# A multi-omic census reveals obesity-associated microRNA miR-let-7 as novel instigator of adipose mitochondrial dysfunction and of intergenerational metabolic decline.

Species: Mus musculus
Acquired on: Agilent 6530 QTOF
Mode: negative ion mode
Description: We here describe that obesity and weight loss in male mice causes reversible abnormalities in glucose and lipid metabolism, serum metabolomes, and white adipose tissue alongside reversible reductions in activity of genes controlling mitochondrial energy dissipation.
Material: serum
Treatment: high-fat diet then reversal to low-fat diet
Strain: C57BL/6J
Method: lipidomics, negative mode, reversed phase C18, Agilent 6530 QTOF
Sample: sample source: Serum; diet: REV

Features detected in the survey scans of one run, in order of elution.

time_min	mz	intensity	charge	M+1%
0.10	253.034	1.2e3	-	-
0.11	202.029	1.1e3	-	-
0.12	256.234	1.1e3	-	-
0.13	423.140	1.5e3	-	-
0.14	340.127	1.5e3	-	-
0.16	292.027	1.1e3	-	-
0.17	403.121	1.4e3	-	-
0.18	217.122	2.3e3	-	-
0.19	216.933	2.0e3	-	-
0.19	221.009	1.5e3	-	-
0.19	489.276	1.3e3	1	46
0.19	219.005	1.3e3	-	-
0.21	422.133	1.9e3	-	-
0.24	291.006	1.7e3	-	-
0.24	253.030	1.1e3	-	-
0.24	224.027	1.7e3	-	-
0.24	300.009	1.4e3	-	-
0.25	423.146	1.6e3	-	-
0.25	305.213	1.1e3	-	-
0.28	146.971	1.9e3	-	-
0.39	1036.368	1.6e3	-	-
0.40	249.963	1.3e3	-	-
0.49	1037.989	1.4e3	-	-
0.63	1037.987	1.1e3	-	-
0.69	982.988	2.7e3	-	-
0.69	204.970	1.2e3	-	-
0.75	1040.035	1.7e3	-	-
0.76	197.962	2.2e3	-	-
0.77	421.156	2.5e3	-	-
0.77	121.030	2.0e3	-	-
0.77	132.867	2.0e3	-	-
0.77	423.149	1.3e3	-	-
0.77	397.227	1.2e3	-	-
0.77	217.122	2.4e3	-	-
0.77	607.357	2.0e3	-	-
0.77	563.333	2.0e3	-	-
0.77	155.003	1.6e3	-	-
0.77	219.003	1.5e3	-	-
0.77	939.584	1.5e3	1	55
0.78	871.515	2.3e3	1	61
0.78	169.122	1.8e3	-	-
0.78	403.209	1.8e3	-	-
0.78	257.175	1.7e3	-	-
0.78	429.298	1.7e3	-	-
0.78	453.283	1.7e3	-	-
0.78	400.149	1.4e3	-	-
0.78	311.170	1.4e3	-	-
0.78	619.288	1.2e3	-	-
0.78	491.262	1.2e3	-	-
0.78	622.305	1.2e3	-	-
0.79	456.994	1.9e3	-	-
0.79	101.002	1.8e3	-	-
0.79	256.235	1.5e3	-	-
0.79	227.199	1.3e3	-	-
0.79	507.271	1.2e3	-	-
0.79	249.148	1.2e3	-	-
0.80	620.299	2.0e3	-	-
0.80	134.864	1.8e3	-	-
0.80	621.304	1.8e3	-	-
0.80	698.318	1.7e3	-	-
0.80	415.305	1.4e3	-	-
0.80	475.213	1.3e3	-	-
0.80	96.967	1.1e3	-	-
0.81	543.351	3.1e3	-	-
0.81	588.380	2.2e3	-	-
0.81	489.275	2.1e3	1	38
0.81	150.998	1.9e3	-	-
0.81	269.213	1.8e3	-	-
0.81	447.230	1.1e3	-	-
0.81	481.184	1.1e3	-	-
0.82	276.992	2.6e3	-	-
0.82	224.024	2.2e3	-	-
0.82	407.189	2.1e3	-	-
0.82	234.975	1.8e3	-	-
0.82	283.262	1.6e3	-	-
0.82	433.219	1.5e3	-	-
0.82	335.217	1.5e3	-	-
0.82	538.997	1.4e3	-	-
0.82	621.000	1.3e3	-	-
0.82	405.193	1.3e3	-	-
0.82	499.325	1.3e3	-	-
0.82	301.002	1.3e3	-	-
0.82	389.288	2.1e3	1	37
0.82	221.020	1.8e3	-	-
0.82	375.177	1.7e3	-	-
0.82	341.115	1.3e3	-	-
0.82	324.187	1.3e3	-	-
0.82	283.035	1.3e3	-	-
0.83	733.437	1.7e3	-	-
0.85	1162.183	3.2e3	-	-
0.85	1246.185	2.8e3	-	-
0.86	1214.180	1.8e3	-	-
0.87	1186.150	2.2e3	-	-
0.87	1198.183	1.5e3	-	-
0.87	1051.951	2.2e3	-	-
0.88	337.207	2.3e3	-	-
0.88	988.666	1.9e3	-	-
0.89	1092.140	2.1e3	-	-
0.89	1116.136	1.8e3	-	-
0.90	689.411	2.0e3	-	-
0.91	570.334	2.7e3	-	-
0.91	627.016	1.5e3	-	-
0.92	381.231	2.7e3	-	-
0.92	601.346	2.7e3	-	-
0.92	645.383	1.9e3	-	-
0.92	183.138	1.8e3	-	-
0.92	710.320	1.6e3	-	-
0.92	689.176	3.0e3	-	-
0.92	716.342	2.1e3	-	-
0.92	134.864	1.7e3	-	-
0.92	146.980	1.6e3	-	-
0.92	528.292	1.6e3	-	-
0.92	132.867	1.4e3	-	-
0.92	551.031	1.3e3	-	-
0.93	116.972	3.4e3	-	-
0.93	401.133	2.2e3	-	-
0.93	545.014	2.0e3	-	-
0.93	221.024	1.9e3	-	-
0.93	425.257	1.7e3	-	-
0.93	777.487	1.4e3	-	-
0.93	159.977	1.4e3	-	-
0.93	255.011	1.4e3	-	-
0.93	417.037	1.3e3	-	-
0.93	621.332	1.3e3	-	-
0.94	609.358	3.1e3	1	38
0.94	335.033	3.1e3	-	-
0.94	389.281	2.4e3	-	-
0.94	353.218	2.3e3	-	-
0.94	217.120	2.2e3	-	-
0.94	421.188	1.9e3	-	-
0.94	422.137	1.6e3	-	-
0.94	217.159	1.2e3	-	-
0.95	469.028	3.2e3	-	-
0.95	608.353	3.0e3	-	-
0.95	341.111	2.8e3	-	-
0.95	325.193	2.8e3	-	-
0.95	373.011	2.0e3	-	-
0.95	538.996	1.6e3	-	-
0.95	509.287	1.6e3	-	-
0.95	377.225	1.6e3	-	-
0.95	267.196	1.4e3	-	-
0.95	358.999	1.4e3	-	-
0.95	231.048	1.3e3	-	-
0.95	624.329	1.2e3	-	-
0.95	496.292	1.1e3	-	-
0.96	243.195	3.1e3	-	-
0.96	295.226	3.0e3	1	25
0.96	291.008	2.9e3	-	-
0.96	101.001	2.9e3	-	-
0.96	276.992	2.9e3	-	-
0.96	233.025	1.8e3	-	-
0.96	456.995	1.6e3	-	-
0.96	482.152	1.3e3	-	-
0.96	433.230	1.1e3	-	-
0.96	821.518	1.1e3	-	-
0.96	169.013	1.1e3	-	-
0.96	388.252	3.3e3	-	-
0.96	150.999	2.2e3	-	-
0.96	340.124	2.0e3	-	-
0.96	1647.989	2.0e3	-	-
0.96	777.496	1.6e3	-	-
0.96	365.033	1.6e3	-	-
0.96	335.215	1.5e3	-	-
0.96	1071.661	1.5e3	-	-
0.96	674.413	1.4e3	-	-
0.96	185.042	1.4e3	-	-
0.96	161.046	1.3e3	-	-
0.96	180.972	1.1e3	-	-
0.96	524.314	1.1e3	-	-
0.97	475.218	2.8e3	-	-
0.97	450.261	2.6e3	-	-
0.97	172.032	2.4e3	-	-
0.97	753.188	2.2e3	1	36
0.97	556.315	2.2e3	-	-
0.97	900.339	1.7e3	1	36
0.97	203.029	1.6e3	-	-
0.98	336.181	2.2e3	-	-
0.98	570.318	2.2e3	-	-
0.98	300.007	1.7e3	-	-
0.98	209.003	1.7e3	-	-
0.98	824.356	1.5e3	-	-
0.98	212.095	1.5e3	-	-
0.98	431.189	1.3e3	-	-
0.99	283.034	2.3e3	-	-
0.99	353.213	2.0e3	-	-
0.99	306.025	2.0e3	-	-
0.99	598.345	1.7e3	-	-
0.99	653.301	1.7e3	-	-
0.99	495.293	1.7e3	-	-
0.99	555.316	1.6e3	-	-
0.99	220.082	1.5e3	-	-
0.99	159.979	1.3e3	-	-
0.99	359.185	1.3e3	-	-
0.99	643.379	1.1e3	-	-
1.00	277.183	3.2e3	-	-
1.00	563.329	2.5e3	-	-
1.00	557.329	1.9e3	-	-
1.00	565.328	1.5e3	-	-
1.00	218.999	1.3e3	-	-
1.00	217.161	1.2e3	-	-
1.00	461.252	1.1e3	-	-
1.01	375.180	3.1e3	-	-
1.01	630.386	2.7e3	-	-
1.01	303.158	2.6e3	-	-
1.01	733.464	1.8e3	1	58
1.01	633.385	1.6e3	-	-
1.01	421.157	1.6e3	-	-
1.01	784.334	1.4e3	-	-
1.01	138.019	1.4e3	-	-
1.01	510.305	1.3e3	-	-
1.01	161.044	1.2e3	-	-
1.01	209.154	3.4e3	-	-
1.01	568.328	3.0e3	1	55
1.01	235.168	3.0e3	-	-
1.01	121.031	1.7e3	-	-
1.01	599.353	1.6e3	-	-
1.01	571.326	1.5e3	-	-
1.01	186.039	1.2e3	-	-
1.01	202.032	1.1e3	-	-
1.02	237.148	2.6e3	-	-
1.02	101.000	2.2e3	-	-
1.02	101.020	1.5e3	-	-
1.02	686.358	1.4e3	-	-
1.02	499.275	1.4e3	-	-
1.02	817.200	1.3e3	-	-
1.02	647.346	1.3e3	1	66
1.02	762.439	1.3e3	-	-
1.02	311.172	1.1e3	-	-
1.02	104.035	1.1e3	-	-
1.03	818.336	2.2e3	1	36
1.03	573.336	1.7e3	-	-
1.03	451.268	1.5e3	-	-
1.03	646.351	1.2e3	-	-
1.04	689.433	2.5e3	1	43
1.04	135.030	2.0e3	-	-
1.04	601.340	1.5e3	-	-
1.04	1261.680	1.5e3	1	61
1.04	267.152	1.2e3	-	-
1.04	183.007	1.2e3	-	-
1.05	197.049	2.2e3	-	-
1.05	181.009	2.0e3	-	-
1.05	743.360	1.8e3	1	50
1.05	490.277	1.4e3	-	-
1.05	533.286	1.2e3	-	-
1.05	656.340	1.2e3	-	-
1.05	179.012	1.1e3	-	-
1.06	425.233	3.2e3	-	-
1.06	185.153	2.2e3	-	-
1.06	1203.679	2.0e3	1	74
1.06	233.148	1.7e3	-	-
1.06	1617.002	1.6e3	1	81
1.06	186.036	1.3e3	-	-
1.06	774.440	1.3e3	1	63
1.06	708.350	3.4e3	-	-
1.06	1179.678	2.8e3	1	59
1.06	656.327	1.4e3	-	-
1.06	1227.678	1.2e3	-	-
1.06	449.150	1.2e3	-	-
1.06	459.254	1.2e3	-	-
1.06	842.339	1.2e3	-	-
1.07	564.329	2.5e3	-	-
1.07	1043.611	1.5e3	1	62
1.07	1641.007	1.5e3	1	96
1.07	800.420	1.4e3	-	-
1.07	1019.609	1.3e3	1	71
1.07	609.350	1.3e3	-	-
1.07	381.244	1.1e3	-	-
1.08	760.337	2.7e3	-	-
1.08	645.406	2.1e3	-	-
1.08	718.410	1.9e3	-	-
1.08	1169.676	1.9e3	1	64
1.08	299.254	1.9e3	-	-
1.09	431.237	2.8e3	-	-
1.09	240.975	1.9e3	-	-
1.09	567.342	1.6e3	-	-
1.09	709.364	1.5e3	-	-
1.10	483.239	2.6e3	-	-
1.10	155.004	2.4e3	-	-
1.10	353.209	1.5e3	-	-
1.10	527.303	1.1e3	-	-
1.10	656.884	1.1e3	-	-
1.10	407.247	1.1e3	-	-
1.11	369.209	2.0e3	-	-
1.11	761.338	1.3e3	-	-
1.11	712.338	2.0e3	-	-
1.11	233.023	1.7e3	-	-
1.11	337.229	1.6e3	-	-
1.11	519.292	1.6e3	-	-
1.11	387.214	1.2e3	-	-
1.11	757.408	1.2e3	-	-
1.11	269.132	1.2e3	-	-
1.11	129.054	1.1e3	-	-
1.12	321.227	2.9e3	-	-
1.12	674.390	2.8e3	-	-
1.12	221.024	2.4e3	-	-
1.12	113.988	2.4e3	-	-
1.12	756.393	2.4e3	-	-
1.12	253.030	2.4e3	-	-
1.12	351.214	2.2e3	-	-
1.12	766.354	2.2e3	-	-
1.12	269.088	2.1e3	-	-
1.12	421.158	1.2e3	-	-
1.13	352.212	1.8e3	-	-
1.13	276.991	1.7e3	-	-
1.13	568.335	1.7e3	-	-
1.13	730.415	1.5e3	-	-
1.13	335.210	1.4e3	-	-
1.13	361.161	1.2e3	-	-
1.13	311.166	1.2e3	-	-
1.13	325.183	1.2e3	-	-
1.13	173.078	1.1e3	-	-
1.14	309.174	3.3e3	-	-
1.14	291.197	3.1e3	-	-
1.14	155.001	2.8e3	-	-
1.14	269.089	2.2e3	-	-
1.14	375.184	2.1e3	-	-
1.14	225.007	1.6e3	-	-
1.14	128.034	1.3e3	-	-
1.15	686.373	2.8e3	-	-
1.15	294.179	2.2e3	-	-
1.16	133.032	1.5e3	-	-
1.16	687.387	1.3e3	-	-
1.16	1155.680	1.2e3	1	63
1.16	314.980	1.2e3	-	-
1.16	381.239	1.1e3	-	-
1.16	599.327	2.3e3	-	-
1.16	511.308	1.7e3	1	54
1.16	241.213	1.5e3	-	-
1.17	306.179	1.8e3	-	-
1.17	592.306	1.7e3	1	37
1.17	519.280	1.4e3	-	-
1.17	435.247	1.3e3	-	-
1.17	612.318	1.2e3	-	-
1.17	995.608	1.2e3	1	68
1.18	631.377	2.4e3	-	-
1.19	1207.668	2.5e3	1	62
1.19	1627.011	1.5e3	1	90
1.19	183.002	1.3e3	-	-
1.19	652.334	1.3e3	1	49
1.19	569.344	1.2e3	-	-
1.19	527.298	1.1e3	-	-
1.19	1289.670	1.1e3	-	-
1.20	601.375	2.6e3	-	-
1.20	269.129	1.3e3	-	-
1.20	482.314	1.2e3	-	-
1.21	1213.682	2.3e3	1	70
1.21	435.253	1.7e3	-	-
1.21	588.351	1.3e3	-	-
1.21	719.356	2.0e3	-	-
1.21	1571.023	2.0e3	1	92
1.21	515.267	1.9e3	-	-
1.21	195.084	1.8e3	-	-
1.21	467.281	1.4e3	-	-
1.21	761.446	1.4e3	1	62
1.22	481.311	3.4e3	-	-
1.22	794.339	2.3e3	-	-
1.22	240.976	2.2e3	-	-
1.22	609.325	2.0e3	-	-
1.22	249.976	1.8e3	-	-
1.22	532.322	1.6e3	-	-
1.22	226.979	1.2e3	-	-
1.23	1595.021	2.0e3	1	48
1.23	506.318	1.6e3	-	-
1.23	441.264	1.5e3	-	-
1.23	634.343	1.4e3	-	-
1.23	250.009	1.2e3	-	-
1.24	1100.696	2.0e3	-	-
1.24	1157.694	1.9e3	1	65
1.24	128.033	1.2e3	-	-
1.25	800.354	1.5e3	-	-
1.25	1594.017	3.4e3	-	-
1.25	800.365	1.8e3	-	-
1.25	289.181	1.3e3	-	-
1.25	503.291	1.1e3	-	-
1.26	717.420	1.9e3	-	-
1.26	947.608	1.6e3	1	70
1.26	876.340	1.4e3	-	-
1.27	239.125	1.1e3	-	-
1.27	415.233	1.1e3	-	-
1.28	227.200	1.5e3	-	-
1.28	387.203	1.3e3	-	-
1.28	377.227	1.2e3	-	-
1.28	687.379	1.2e3	-	-
1.28	471.244	1.1e3	-	-
1.29	235.168	3.3e3	1	22
1.29	558.338	2.2e3	-	-
1.29	195.082	1.9e3	-	-
1.29	203.029	1.3e3	-	-
1.29	242.972	1.2e3	-	-
1.30	219.000	1.6e3	-	-
1.30	520.909	1.4e3	-	-
1.30	345.242	1.3e3	-	-
1.30	247.170	1.3e3	-	-
1.30	295.226	2.8e3	-	-
1.30	155.003	2.1e3	-	-
1.30	365.265	1.8e3	-	-
1.30	375.179	1.6e3	-	-
1.31	469.280	1.6e3	-	-
1.31	1125.704	1.1e3	-	-
1.32	301.002	3.2e3	-	-
